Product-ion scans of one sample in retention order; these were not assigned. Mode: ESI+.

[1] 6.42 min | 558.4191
(558.4207 1.000)
(541.3988 0.485)
(175.1293 0.320)
(117.0897 0.312)
(542.3997 0.148)
(291.2160 0.115)
(556.3911 0.091)
(233.1779 0.068)
(555.4142 0.052)
(527.2500 0.049)
(309.2377 0.044)
(543.3950 0.042)
(299.1229 0.038)
(233.0798 0.035)
(347.2889 0.035)
(484.3574 0.035)
(525.1629 0.035)
(555.3599 0.035)
(289.1358 0.035)
(115.0718 0.034)
(358.1861 0.034)
(556.3453 0.034)

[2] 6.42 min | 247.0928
(247.0965 1.000)
(211.1006 0.087)
(229.1204 0.084)
(211.1651 0.078)
(187.1084 0.072)
(219.1177 0.072)
(231.1500 0.069)
(173.0697 0.060)
(201.1297 0.060)
(155.0819 0.051)
(159.0383 0.036)
(191.0992 0.033)

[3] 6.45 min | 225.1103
(165.0532 1.000)
(183.0632 0.357)
(225.1128 0.290)
(151.1328 0.086)
(166.0553 0.078)
(123.0841 0.073)
(133.0944 0.067)
(223.1738 0.065)
(181.0348 0.060)
(152.0379 0.057)
(166.0331 0.057)
(207.0429 0.054)
(209.1842 0.052)
(185.1884 0.049)
(184.0592 0.047)
(180.0889 0.044)
(206.0853 0.044)
(94.0587 0.041)

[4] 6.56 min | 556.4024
(556.4030 1.000)
(524.4230 0.293)
(115.0715 0.218)
(465.3821 0.189)
(102.0929 0.154)
(539.3821 0.149)
(554.3852 0.136)
(466.3847 0.131)
(524.3946 0.127)
(303.1518 0.114)
(117.0894 0.104)
(175.1291 0.104)
(89.0561 0.099)
(329.2263 0.094)
(338.0895 0.092)
(173.1158 0.084)
(246.0780 0.084)
(250.9928 0.084)
(233.1966 0.082)
(237.1532 0.082)
(436.1282 0.082)
(554.1640 0.082)

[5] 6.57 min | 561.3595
(561.3606 1.000)
(558.4141 0.029)
(541.3968 0.026)
(559.3537 0.026)
(89.0587 0.026)
(529.3936 0.020)
(527.4272 0.018)
(559.3878 0.017)
(254.2563 0.016)
(291.9598 0.016)
(287.2529 0.016)
(290.9046 0.016)
(481.4156 0.015)
(240.9544 0.015)
(251.1516 0.015)
(559.2419 0.015)
(115.0735 0.015)
(503.9701 0.015)
(307.1049 0.014)
(419.0628 0.014)
(494.2085 0.014)
(559.1689 0.014)

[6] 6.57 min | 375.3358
(375.3351 1.000)
(206.1884 0.448)
(316.2996 0.364)
(128.1403 0.214)
(373.3085 0.140)
(170.1530 0.122)
(207.1938 0.108)
(89.0599 0.064)
(182.0585 0.059)
(232.0532 0.051)
(331.1303 0.051)
(165.0897 0.047)
(175.0229 0.047)
(267.2620 0.047)
(298.1683 0.047)
(314.2821 0.047)
(373.2312 0.047)
(147.0422 0.045)
(187.0672 0.044)
(201.1398 0.044)
(373.2605 0.044)
(350.1406 0.042)

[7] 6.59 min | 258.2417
(258.2428 1.000)
(198.2192 0.213)
(181.1237 0.086)
(229.1745 0.071)
(233.0456 0.061)
(241.1354 0.060)
(169.1227 0.054)
(241.0721 0.050)
(163.1452 0.048)
(256.0947 0.046)
(198.1816 0.042)
(255.0595 0.042)
(182.0691 0.040)
(184.0640 0.040)
(199.0731 0.040)
(155.0567 0.038)
(241.1725 0.038)
(119.0832 0.035)
(197.1004 0.033)
(239.1617 0.033)
(199.1109 0.031)
(239.0849 0.031)

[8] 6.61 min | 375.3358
(375.3363 1.000)
(316.2991 0.236)
(373.3297 0.123)
(128.1399 0.104)
(206.1902 0.101)
(193.0117 0.096)
(373.2024 0.065)
(170.1509 0.064)
(206.1442 0.054)
(373.2367 0.051)
(89.0573 0.048)
(163.0375 0.046)
(317.2976 0.046)
(207.0551 0.045)
(173.1376 0.040)
(207.1150 0.035)
(199.1516 0.031)
(188.1209 0.031)
(283.1190 0.031)
(373.2901 0.031)
(201.0194 0.029)
(241.1039 0.029)

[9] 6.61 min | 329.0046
(98.9826 1.000)
(250.9979 0.225)
(174.9901 0.203)
(176.9901 0.196)
(252.9987 0.183)
(270.2437 0.170)
(271.2416 0.098)
(175.9955 0.056)
(199.0895 0.048)
(253.9931 0.045)
(293.2165 0.043)
(116.0694 0.037)
(327.0071 0.037)
(295.1746 0.031)

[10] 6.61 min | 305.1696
(305.1722 1.000)
(145.1204 0.097)
(245.1011 0.071)
(289.1469 0.071)
(241.1053 0.060)
(289.2194 0.056)
(203.1833 0.046)
(224.0829 0.045)
(153.0584 0.041)
(204.1469 0.040)
(265.0919 0.040)
(287.1390 0.037)
(175.1442 0.035)
(151.1035 0.034)
(283.1237 0.034)
(241.0054 0.033)
(271.2013 0.033)
(167.0865 0.031)
(187.1467 0.031)
(199.1466 0.031)
(247.1250 0.031)
(251.2037 0.031)

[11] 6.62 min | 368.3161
(368.3131 1.000)
(366.3429 0.167)
(350.2650 0.153)
(366.2895 0.150)
(81.0704 0.136)
(273.2620 0.132)
(336.1624 0.132)
(122.0953 0.129)
(187.1091 0.122)
(351.2950 0.118)
(93.0765 0.112)
(366.1624 0.108)
(85.0649 0.105)
(211.0732 0.105)
(333.3065 0.105)
(176.1151 0.101)
(366.2142 0.101)
(349.1088 0.094)
(168.0416 0.091)
(126.0916 0.087)
(205.1962 0.087)
(220.1580 0.087)

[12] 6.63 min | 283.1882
(149.0955 1.000)
(91.0522 0.111)
(121.0655 0.109)
(150.0965 0.109)
(189.1236 0.107)
(135.1171 0.098)
(164.1045 0.083)
(93.0681 0.079)
(105.0333 0.079)
(165.0911 0.076)
(212.0446 0.074)
(141.1142 0.072)
(122.0681 0.070)
(207.1300 0.070)
(109.0625 0.068)
(129.0412 0.065)
(172.9567 0.059)
(125.0618 0.057)
(239.0884 0.057)
(236.1478 0.055)
(233.0628 0.050)
(150.0745 0.048)

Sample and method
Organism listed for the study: Sediment community
Mass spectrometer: maXis
Method: maXis
Material: sediment extract
Data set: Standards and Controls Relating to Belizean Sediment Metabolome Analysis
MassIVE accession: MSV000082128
